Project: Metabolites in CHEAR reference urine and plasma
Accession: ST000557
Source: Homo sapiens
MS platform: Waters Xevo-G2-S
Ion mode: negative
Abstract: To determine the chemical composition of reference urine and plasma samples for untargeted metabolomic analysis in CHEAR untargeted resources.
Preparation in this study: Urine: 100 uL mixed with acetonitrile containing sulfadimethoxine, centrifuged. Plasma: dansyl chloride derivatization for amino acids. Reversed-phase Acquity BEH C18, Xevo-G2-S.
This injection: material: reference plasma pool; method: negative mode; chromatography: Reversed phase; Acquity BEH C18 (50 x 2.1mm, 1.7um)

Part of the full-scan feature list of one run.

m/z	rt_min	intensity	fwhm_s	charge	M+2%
523.997	3.22	1.1e4	5	-	-
863.942	3.22	1.0e4	7	-	-
931.941	3.23	7.2e3	5	-	-
1067.914	3.23	3.1e3	4	-	-
691.386	3.25	1.1e4	4	-	-
1025.799	3.25	1.1e4	4	-	-
828.411	3.25	5.3e3	6	-	-
998.392	3.25	4.3e3	5	-	-
662.840	3.25	3.6e3	6	-	-
1134.370	3.25	3.2e3	5	2	-
1120.856	3.25	3.2e3	10	-	-
1031.295	3.27	1.3e4	4	-	-
1125.812	3.27	1.3e4	4	-	-
1193.811	3.27	9.5e3	5	-	-
1134.319	3.27	7.4e3	4	-	-
914.835	3.27	7.0e3	7	-	-
956.348	3.27	6.4e3	5	-	-
1023.858	3.27	6.2e3	5	-	-
819.873	3.28	1.4e4	5	-	-
726.894	3.28	9.8e3	6	-	-
717.900	3.28	9.0e3	6	-	-
853.838	3.28	8.8e3	5	-	-
683.890	3.28	8.5e3	7	-	-
785.848	3.28	6.9e3	5	-	-
990.344	3.28	5.7e3	5	-	-
914.875	3.30	1.2e4	7	-	-
982.822	3.30	6.9e3	8	-	-
649.897	3.30	6.4e3	7	-	-
1118.836	3.30	6.3e3	6	-	-
1092.313	3.30	5.4e3	4	-	-
1188.804	3.30	3.2e3	5	-	-
711.881	3.30	3.1e3	7	-	-
1050.842	3.32	9.9e3	7	-	-
124.007	3.32	8.2e3	4	-	-
711.908	3.33	3.2e3	10	-	-
113.025	3.35	9.4e3	4	-	-
101.024	3.35	6.2e3	4	-	-
714.826	3.35	4.9e3	6	-	-
85.029	3.35	4.6e3	4	-	-
71.014	3.35	3.7e3	4	-	-
914.858	3.37	1.3e4	8	-	-
619.009	3.37	1.0e4	8	-	-
293.052	3.37	9.6e3	8	-	-
217.030	3.37	7.8e3	10	-	-
982.862	3.38	8.4e3	7	-	-
900.895	3.38	6.3e3	5	-	-
832.906	3.38	5.9e3	5	-	-
904.845	3.38	5.7e3	4	-	-
700.854	3.38	5.1e3	9	-	-
848.847	3.38	2.9e3	5	-	-
376.909	3.38	2.6e3	4	-	-
302.973	3.40	1.4e4	6	-	-
360.929	3.40	1.0e4	6	-	-
768.859	3.40	7.9e3	7	-	-
496.909	3.40	7.6e3	5	-	-
900.858	3.40	5.4e3	4	-	-
240.929	3.40	4.9e3	7	-	-
716.853	3.40	4.1e3	10	-	-
580.865	3.40	3.9e3	8	-	-
551.044	3.40	3.7e3	7	-	-
154.996	3.40	3.6e3	7	-	-
518.988	3.40	3.5e3	10	-	-
709.005	3.40	3.2e3	5	-	-
566.891	3.40	3.1e3	5	-	-
470.977	3.42	1.3e4	8	-	-
405.030	3.42	1.0e4	8	-	-
428.919	3.42	8.2e3	6	-	-
492.962	3.42	6.9e3	5	-	-
451.020	3.42	6.4e3	7	-	-
425.010	3.42	6.3e3	7	-	-
102.956	3.42	6.3e3	8	-	-
423.025	3.42	6.0e3	12	-	-
379.002	3.42	6.0e3	6	-	-
448.976	3.42	5.7e3	8	-	-
423.007	3.42	5.0e3	9	-	-
654.975	3.42	4.7e3	7	-	-
467.009	3.42	4.4e3	8	-	-
403.014	3.42	4.2e3	6	-	-
416.987	3.42	3.9e3	16	-	-
396.992	3.42	3.6e3	5	-	-
784.835	3.42	3.5e3	7	-	-
448.997	3.44	1.5e4	8	-	-
341.002	3.44	1.2e4	5	-	-
519.006	3.44	1.0e4	9	-	-
381.000	3.44	6.7e3	8	-	-
300.992	3.44	6.1e3	9	-	-
416.970	3.44	6.0e3	9	-	-
353.007	3.44	5.7e3	9	-	-
383.024	3.44	5.7e3	5	-	-
322.995	3.44	5.1e3	9	-	-
586.981	3.44	5.1e3	6	-	-
274.992	3.44	4.6e3	20	-	-
350.996	3.44	4.3e3	11	-	-
485.017	3.44	4.2e3	10	-	-
428.995	3.44	4.0e3	6	-	-
358.986	3.44	4.0e3	9	-	-
529.000	3.44	3.9e3	6	-	-
441.007	3.44	3.9e3	8	-	-
444.993	3.44	3.9e3	4	-	-
298.992	3.44	3.7e3	9	-	-
297.003	3.44	3.6e3	7	-	-
266.987	3.44	3.5e3	6	-	-
214.992	3.44	3.4e3	5	-	-
106.041	3.44	3.2e3	5	-	-
606.999	3.44	3.2e3	7	-	-
675.024	3.44	3.1e3	9	-	-
288.996	3.44	3.1e3	11	-	-
623.016	3.44	2.9e3	5	-	-
394.991	3.46	1.4e4	11	-	-
317.056	3.46	7.7e3	6	-	-
374.993	3.46	7.4e3	10	-	-
420.996	3.46	5.9e3	7	-	-
324.997	3.46	5.6e3	5	-	-
405.008	3.46	5.5e3	9	-	-
242.988	3.46	5.1e3	8	-	-
333.006	3.46	4.9e3	8	-	-
377.990	3.46	4.9e3	9	-	-
308.993	3.46	4.5e3	10	-	-
793.035	3.46	4.3e3	9	-	-
504.999	3.46	4.3e3	10	-	-
359.005	3.46	4.2e3	10	-	-
353.013	3.46	4.1e3	13	-	-
220.984	3.46	4.1e3	12	-	-
539.008	3.46	4.1e3	8	-	-
377.004	3.46	3.8e3	8	-	-
599.018	3.46	3.6e3	11	-	-
339.013	3.46	3.6e3	6	-	-
292.984	3.46	3.4e3	11	-	-
170.988	3.46	3.2e3	6	-	-
457.017	3.46	3.2e3	7	-	-
406.991	3.46	3.1e3	10	-	-
529.041	3.46	3.1e3	9	-	-
192.992	3.46	3.1e3	7	-	-
228.986	3.46	2.9e3	16	-	-
371.003	3.46	2.9e3	8	-	-
609.030	3.46	2.9e3	6	-	-
412.996	3.46	2.9e3	19	-	-
506.996	3.46	2.6e3	8	-	-
464.855	3.47	1.4e4	3	-	-
374.886	3.47	1.2e4	5	-	-
458.886	3.47	1.0e4	6	-	-
315.006	3.47	5.5e3	14	-	-
356.985	3.47	4.9e3	7	-	-
264.987	3.47	4.9e3	10	-	-
338.993	3.47	4.8e3	10	-	-
318.984	3.47	4.7e3	7	-	-
457.002	3.47	4.0e3	8	-	-
250.994	3.47	4.0e3	8	-	-
335.005	3.47	4.0e3	8	-	-
304.985	3.47	3.6e3	5	-	-
488.993	3.47	3.6e3	5	-	-
648.887	3.47	3.6e3	5	-	-
413.012	3.47	2.9e3	6	-	-
447.014	3.47	2.8e3	8	-	-
266.905	3.49	1.1e4	5	-	-
435.012	3.49	8.5e3	12	-	-
434.988	3.49	5.9e3	10	-	-
649.015	3.49	4.7e3	6	-	-
264.992	3.49	4.3e3	11	-	-
336.992	3.49	4.2e3	8	-	-
593.030	3.49	3.8e3	10	-	-
478.996	3.49	3.0e3	9	-	-
445.007	3.49	2.2e3	5	-	-
694.935	3.51	6.5e3	3	-	-
493.011	3.51	6.2e3	13	-	-
509.008	3.51	4.4e3	13	-	-
669.004	3.51	3.9e3	8	-	-
376.984	3.51	3.3e3	9	-	-
326.994	3.51	3.1e3	6	-	-
374.003	3.51	2.1e3	6	-	-
425.017	3.52	1.3e4	6	-	-
531.001	3.52	1.1e4	8	-	-
186.930	3.52	9.6e3	7	-	-
238.901	3.52	7.1e3	5	-	-
791.037	3.52	5.6e3	5	-	-
621.891	3.52	5.1e3	6	-	-
492.996	3.52	5.0e3	8	-	-
225.085	3.52	4.6e3	4	-	-
154.998	3.52	4.3e3	7	-	-
691.021	3.52	3.7e3	8	-	-
919.982	3.52	3.3e3	6	-	-
85.029	3.54	1.4e4	9	-	-
821.989	3.54	1.3e4	5	-	-
273.073	3.54	1.1e4	8	-	-
147.030	3.54	7.6e3	13	-	-
621.917	3.54	7.4e3	10	-	-
941.959	3.54	6.6e3	5	-	-
366.984	3.54	5.2e3	13	-	-
130.998	3.54	4.6e3	13	-	-
843.997	3.54	3.0e3	5	-	-
149.009	3.54	3.0e3	12	-	-
547.959	3.56	1.2e4	9	-	-
778.000	3.56	9.5e3	7	-	-
799.980	3.56	8.0e3	5	-	-
247.094	3.56	6.9e3	7	-	-
702.046	3.56	6.1e3	5	-	-
1167.019	3.56	4.9e3	5	-	-
703.869	3.56	4.8e3	4	-	-
689.897	3.56	4.2e3	9	-	-
677.950	3.56	4.2e3	8	-	-
